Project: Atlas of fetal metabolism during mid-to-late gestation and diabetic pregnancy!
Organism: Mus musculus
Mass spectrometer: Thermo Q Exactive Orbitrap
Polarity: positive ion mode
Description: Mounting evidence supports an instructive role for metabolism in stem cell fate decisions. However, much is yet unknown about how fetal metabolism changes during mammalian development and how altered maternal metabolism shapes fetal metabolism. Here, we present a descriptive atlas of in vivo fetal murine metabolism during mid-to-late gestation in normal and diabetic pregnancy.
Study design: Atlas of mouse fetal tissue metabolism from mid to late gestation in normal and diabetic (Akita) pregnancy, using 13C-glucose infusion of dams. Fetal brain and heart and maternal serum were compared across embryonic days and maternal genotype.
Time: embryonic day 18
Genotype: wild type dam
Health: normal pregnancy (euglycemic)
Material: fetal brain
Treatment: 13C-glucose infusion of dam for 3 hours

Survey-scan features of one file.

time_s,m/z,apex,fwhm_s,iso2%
21,212.130,3.6e4,17,-
21,153.050,4.8e3,20,-
24,186.943,5.4e3,54,-
28,208.162,4.5e3,27,-
31,227.163,5.2e3,54,-
35,177.085,5.1e3,51,-
35,396.914,4.8e3,24,-
38,171.106,6.0e3,54,-
38,239.127,5.7e3,38,-
38,201.148,4.6e3,31,-
41,174.148,5.0e3,24,-
41,118.090,4.5e3,34,-
45,268.102,5.4e3,41,-
45,424.361,4.7e3,27,-
45,120.972,4.6e3,21,-
45,179.106,4.0e3,41,-
48,102.128,4.9e3,27,-
52,171.137,2.3e4,48,-
52,212.115,1.4e4,47,-
52,212.071,1.3e4,27,-
55,171.185,1.0e4,61,-
59,170.080,4.2e3,17,-
62,212.131,3.0e4,24,-
62,212.124,2.8e4,27,-
62,268.153,5.6e3,48,-
62,118.072,5.2e3,34,-
62,161.116,5.0e3,23,-
62,119.085,4.0e3,20,-
65,234.917,4.8e3,38,-
69,382.038,5.3e3,23,-
69,223.168,4.6e3,13,-
69,243.194,4.5e3,27,-
69,404.180,4.3e3,34,-
72,134.081,5.0e3,38,-
72,155.069,4.6e3,17,-
75,410.181,5.7e3,17,-
75,162.112,5.3e3,34,-
75,230.116,4.3e3,30,-
79,212.127,6.7e4,61,-
88,83.084,1.2e5,36,-
